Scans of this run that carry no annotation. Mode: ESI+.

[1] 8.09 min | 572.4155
[
MZ=117.0933|INT=31
MZ=175.1401|INT=22
MZ=233.0842|INT=7
MZ=233.1752|INT=5
MZ=255.1631|INT=10
MZ=261.1178|INT=47
MZ=313.2093|INT=10
MZ=331.2094|INT=4
MZ=337.1133|INT=100
MZ=338.1179|INT=12
MZ=365.1452|INT=25
MZ=366.1537|INT=6
MZ=371.2536|INT=5
MZ=389.2573|INT=12
MZ=429.2921|INT=6
MZ=447.3043|INT=20
MZ=457.3494|INT=4
MZ=505.3469|INT=10
MZ=506.3484|INT=9
MZ=563.3863|INT=15
MZ=564.3907|INT=4
MZ=569.3849|INT=10
MZ=569.8719|INT=8
MZ=570.3475|INT=6
MZ=570.3892|INT=5
]

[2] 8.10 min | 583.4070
[
MZ=89.0627|INT=1
MZ=117.0954|INT=1
MZ=133.0897|INT=1
MZ=177.1207|INT=1
MZ=203.1187|INT=1
MZ=337.1143|INT=1
MZ=483.3795|INT=1
MZ=580.3943|INT=2
MZ=580.8977|INT=2
MZ=581.3964|INT=1
MZ=583.4066|INT=100
]

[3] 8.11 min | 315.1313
[
MZ=105.0363|INT=33
MZ=149.0643|INT=100
MZ=150.0676|INT=12
]

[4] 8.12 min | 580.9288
[
MZ=117.0938|INT=100
MZ=171.1060|INT=26
MZ=255.1636|INT=42
MZ=267.1631|INT=39
MZ=337.1107|INT=59
MZ=366.1548|INT=28
MZ=389.2611|INT=28
MZ=447.3020|INT=38
MZ=483.3767|INT=41
MZ=545.3966|INT=26
MZ=563.3962|INT=36
MZ=577.3824|INT=64
MZ=577.8879|INT=87
MZ=578.3948|INT=41
MZ=578.8931|INT=35
MZ=579.3718|INT=57
]

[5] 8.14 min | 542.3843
[
MZ=133.0905|INT=17
MZ=337.1143|INT=27
MZ=516.3706|INT=12
MZ=539.3148|INT=10
MZ=539.3597|INT=100
MZ=539.8666|INT=72
MZ=540.3651|INT=37
]

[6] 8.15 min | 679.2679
[
MZ=337.1136|INT=46
MZ=338.1166|INT=10
MZ=365.1452|INT=100
MZ=366.1480|INT=27
MZ=677.4901|INT=6
]

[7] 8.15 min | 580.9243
[
MZ=117.0948|INT=87
MZ=133.0861|INT=29
MZ=267.1611|INT=31
MZ=337.1113|INT=48
MZ=389.2570|INT=32
MZ=447.2990|INT=51
MZ=483.3808|INT=84
MZ=563.3907|INT=31
MZ=577.3839|INT=47
MZ=577.8921|INT=100
MZ=579.3770|INT=62
]

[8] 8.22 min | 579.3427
[
MZ=152.9991|INT=7
MZ=162.9838|INT=8
MZ=180.9945|INT=42
MZ=199.0045|INT=10
MZ=216.9948|INT=7
MZ=219.0109|INT=8
MZ=235.0061|INT=32
MZ=237.0570|INT=8
MZ=244.9913|INT=18
MZ=263.0013|INT=100
MZ=264.0053|INT=9
MZ=291.0699|INT=5
MZ=319.0648|INT=14
MZ=375.1294|INT=5
MZ=393.1401|INT=6
MZ=449.2036|INT=7
]

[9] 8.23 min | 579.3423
[
MZ=152.9996|INT=8
MZ=162.9836|INT=8
MZ=180.9943|INT=45
MZ=199.0047|INT=9
MZ=216.9933|INT=9
MZ=219.0105|INT=9
MZ=235.0060|INT=35
MZ=237.0588|INT=8
MZ=244.9908|INT=20
MZ=263.0012|INT=100
MZ=264.0047|INT=9
MZ=281.0131|INT=4
MZ=291.0704|INT=4
MZ=319.0639|INT=14
MZ=375.1290|INT=4
MZ=393.1397|INT=6
MZ=449.2048|INT=7
]

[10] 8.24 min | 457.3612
[
MZ=127.0426|INT=16
MZ=149.0687|INT=7
MZ=153.0240|INT=8
MZ=199.0284|INT=23
MZ=437.3474|INT=5
MZ=455.3492|INT=7
MZ=457.3599|INT=100
]

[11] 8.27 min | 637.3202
[
MZ=147.1218|INT=5
MZ=239.0568|INT=6
MZ=325.2042|INT=18
MZ=326.2082|INT=4
MZ=337.0302|INT=26
MZ=337.1139|INT=21
MZ=338.0404|INT=5
MZ=338.1024|INT=4
MZ=338.1258|INT=5
MZ=393.0939|INT=36
MZ=394.1004|INT=11
MZ=469.1296|INT=5
MZ=525.1891|INT=39
MZ=526.1899|INT=10
MZ=581.2556|INT=100
MZ=582.1942|INT=6
MZ=582.2557|INT=32
MZ=583.2505|INT=5
MZ=634.4138|INT=5
MZ=634.4561|INT=5
MZ=635.4291|INT=5
MZ=637.3168|INT=46
]

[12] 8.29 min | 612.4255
[
MZ=175.1388|INT=1
MZ=315.1092|INT=1
MZ=337.1102|INT=1
MZ=365.1438|INT=1
MZ=411.3643|INT=1
MZ=609.3406|INT=1
MZ=609.4109|INT=1
MZ=609.9241|INT=2
MZ=612.4268|INT=100
]

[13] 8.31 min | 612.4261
[
MZ=117.0949|INT=1
MZ=149.0601|INT=1
MZ=175.1407|INT=1
MZ=269.1461|INT=1
MZ=315.1042|INT=1
MZ=389.2587|INT=1
MZ=543.2523|INT=1
MZ=609.3442|INT=1
MZ=609.4238|INT=2
MZ=609.9180|INT=1
MZ=610.4218|INT=1
MZ=612.4268|INT=100
]

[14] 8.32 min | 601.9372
[
MZ=117.0942|INT=12
MZ=175.1379|INT=8
MZ=177.0326|INT=9
MZ=179.0717|INT=32
MZ=233.1807|INT=4
MZ=259.0410|INT=42
MZ=261.1187|INT=6
MZ=315.1050|INT=100
MZ=316.1094|INT=12
MZ=331.2170|INT=4
MZ=365.1436|INT=15
MZ=389.2590|INT=9
MZ=397.1146|INT=5
MZ=415.1212|INT=4
MZ=443.1913|INT=9
MZ=445.2139|INT=5
MZ=447.3006|INT=11
MZ=471.1859|INT=29
MZ=472.1933|INT=8
MZ=499.2556|INT=34
MZ=500.2558|INT=8
MZ=501.2685|INT=11
MZ=505.3422|INT=6
MZ=527.2500|INT=46
MZ=528.2576|INT=12
MZ=545.2607|INT=44
MZ=546.2636|INT=15
MZ=598.9136|INT=6
]

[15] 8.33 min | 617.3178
[
MZ=167.0739|INT=5
MZ=179.0743|INT=13
MZ=259.0374|INT=8
MZ=269.1444|INT=14
MZ=275.0342|INT=7
MZ=287.9570|INT=4
MZ=315.1065|INT=23
MZ=316.1066|INT=6
MZ=331.1030|INT=5
MZ=331.9605|INT=7
MZ=333.1160|INT=5
MZ=389.1797|INT=11
MZ=393.9812|INT=13
MZ=413.9851|INT=7
MZ=415.9738|INT=6
MZ=455.9993|INT=13
MZ=457.9939|INT=5
MZ=476.0047|INT=17
MZ=477.9985|INT=23
MZ=540.0175|INT=67
MZ=543.2432|INT=6
MZ=558.0281|INT=28
MZ=561.2576|INT=13
MZ=613.4269|INT=7
MZ=613.9279|INT=31
MZ=614.4365|INT=14
MZ=615.4392|INT=6
MZ=617.3199|INT=100
]

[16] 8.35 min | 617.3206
[
MZ=177.0327|INT=5
MZ=179.0710|INT=14
MZ=195.0652|INT=4
MZ=259.0395|INT=12
MZ=269.1424|INT=21
MZ=275.0360|INT=4
MZ=315.1049|INT=26
MZ=316.1096|INT=5
MZ=331.0966|INT=4
MZ=331.9593|INT=5
MZ=333.1176|INT=8
MZ=351.9617|INT=4
MZ=389.1772|INT=14
MZ=393.9824|INT=14
MZ=413.9838|INT=9
MZ=415.9820|INT=8
MZ=455.9981|INT=8
MZ=476.0054|INT=20
MZ=477.9991|INT=29
MZ=540.0168|INT=79
MZ=543.2520|INT=10
MZ=558.0311|INT=25
MZ=561.2532|INT=12
MZ=613.4322|INT=8
MZ=613.9328|INT=34
MZ=614.4308|INT=15
MZ=615.4472|INT=7
MZ=617.3200|INT=100
]

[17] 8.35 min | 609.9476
[
MZ=117.0939|INT=100
MZ=175.1351|INT=60
MZ=186.1278|INT=28
MZ=313.1979|INT=28
MZ=337.1159|INT=41
MZ=389.2604|INT=62
MZ=447.3037|INT=84
MZ=505.3495|INT=38
MZ=606.4733|INT=29
MZ=607.4405|INT=46
]

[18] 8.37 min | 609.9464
[
MZ=117.0928|INT=89
MZ=175.1389|INT=94
MZ=186.1279|INT=34
MZ=233.1815|INT=60
MZ=265.1238|INT=35
MZ=337.1111|INT=49
MZ=389.2593|INT=84
MZ=447.3071|INT=100
MZ=448.3024|INT=35
MZ=505.3457|INT=79
MZ=563.3849|INT=48
MZ=606.9003|INT=63
MZ=607.4309|INT=59
MZ=608.4039|INT=39
]

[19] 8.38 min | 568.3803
[
MZ=101.0620|INT=4
MZ=115.0789|INT=6
MZ=283.2749|INT=4
MZ=545.3759|INT=5
MZ=545.8817|INT=7
MZ=565.3519|INT=6
MZ=565.4258|INT=5
MZ=568.3821|INT=100
]

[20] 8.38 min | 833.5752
[
MZ=309.2861|INT=3
MZ=365.1501|INT=2
MZ=829.5721|INT=2
MZ=831.4869|INT=3
MZ=831.5513|INT=2
MZ=831.9785|INT=2
MZ=833.5771|INT=100
]

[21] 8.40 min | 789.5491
[
MZ=149.0652|INT=1
MZ=309.2888|INT=2
MZ=310.2928|INT=3
MZ=337.1097|INT=3
MZ=365.1439|INT=2
MZ=445.2429|INT=4
MZ=446.2425|INT=1
MZ=475.3294|INT=2
MZ=477.3448|INT=1
MZ=551.3262|INT=2
MZ=713.4424|INT=1
MZ=786.5526|INT=1
MZ=787.5115|INT=2
MZ=787.9669|INT=2
MZ=789.5488|INT=100
]

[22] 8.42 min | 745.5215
[
MZ=261.1167|INT=1
MZ=309.2857|INT=1
MZ=310.2903|INT=1
MZ=337.1115|INT=1
MZ=669.3771|INT=1
MZ=742.4538|INT=1
MZ=745.5224|INT=100
]

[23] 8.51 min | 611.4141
[
MZ=115.0795|INT=4
MZ=267.1624|INT=2
MZ=309.2822|INT=9
MZ=310.2865|INT=3
MZ=561.3694|INT=3
MZ=561.8783|INT=3
MZ=608.4094|INT=2
MZ=609.4069|INT=4
MZ=611.4166|INT=100
]

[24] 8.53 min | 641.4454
[
MZ=117.0936|INT=2
MZ=175.1353|INT=1
MZ=325.1617|INT=1
MZ=325.2057|INT=4
MZ=326.2105|INT=1
MZ=337.1106|INT=2
MZ=338.1162|INT=1
MZ=371.2514|INT=1
MZ=429.2972|INT=1
MZ=447.3042|INT=1
MZ=563.3838|INT=1
MZ=638.4419|INT=1
MZ=638.9330|INT=1
MZ=639.3953|INT=1
MZ=639.4543|INT=1
MZ=641.4464|INT=100
]

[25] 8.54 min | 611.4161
[
MZ=309.2852|INT=15
MZ=337.1072|INT=4
MZ=608.9153|INT=3
MZ=609.3675|INT=7
MZ=611.4184|INT=100
]

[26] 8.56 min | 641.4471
[
MZ=117.0947|INT=1
MZ=175.1401|INT=1
MZ=325.2063|INT=3
MZ=337.1125|INT=1
MZ=389.2600|INT=1
MZ=447.2997|INT=1
MZ=505.3419|INT=1
MZ=563.3839|INT=1
MZ=621.4321|INT=1
MZ=638.4370|INT=1
MZ=638.9468|INT=1
MZ=639.3943|INT=2
MZ=639.4496|INT=1
MZ=639.8896|INT=1
MZ=641.4463|INT=100
]

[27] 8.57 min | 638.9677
[
MZ=117.0965|INT=49
MZ=133.0900|INT=23
MZ=157.1109|INT=17
MZ=175.1370|INT=46
MZ=186.1269|INT=34
MZ=233.1807|INT=23
MZ=309.2867|INT=28
MZ=310.2881|INT=22
MZ=313.2047|INT=43
MZ=325.2048|INT=73
MZ=326.2137|INT=32
MZ=337.1125|INT=100
MZ=338.1108|INT=16
MZ=371.2431|INT=23
MZ=389.2597|INT=38
MZ=447.3048|INT=45
MZ=487.3253|INT=17
MZ=505.3415|INT=40
MZ=563.3884|INT=24
MZ=621.4331|INT=34
MZ=635.4109|INT=19
MZ=635.4669|INT=21
MZ=637.4372|INT=26
]

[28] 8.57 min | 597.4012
[
MZ=115.0793|INT=3
MZ=387.2442|INT=2
MZ=574.3995|INT=6
MZ=574.9030|INT=5
MZ=595.3745|INT=6
MZ=597.4031|INT=100
]

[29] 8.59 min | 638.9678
[
MZ=117.0918|INT=53
MZ=157.1249|INT=15
MZ=175.1355|INT=40
MZ=186.1303|INT=30
MZ=233.1777|INT=18
MZ=255.1623|INT=15
MZ=273.1788|INT=19
MZ=325.2052|INT=100
MZ=326.2101|INT=19
MZ=331.2215|INT=18
MZ=337.1107|INT=82
MZ=338.1169|INT=20
MZ=371.2496|INT=23
MZ=389.2595|INT=49
MZ=447.3042|INT=33
MZ=505.3392|INT=29
MZ=545.3605|INT=15
MZ=563.3838|INT=26
MZ=622.4402|INT=15
MZ=635.4589|INT=32
]

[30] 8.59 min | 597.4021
[
MZ=115.0762|INT=4
MZ=574.4038|INT=5
MZ=574.9012|INT=7
MZ=595.3737|INT=4
MZ=595.8694|INT=2
MZ=597.4013|INT=100
]

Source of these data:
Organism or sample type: Homo sapiens
Instrument: maXis
Preparation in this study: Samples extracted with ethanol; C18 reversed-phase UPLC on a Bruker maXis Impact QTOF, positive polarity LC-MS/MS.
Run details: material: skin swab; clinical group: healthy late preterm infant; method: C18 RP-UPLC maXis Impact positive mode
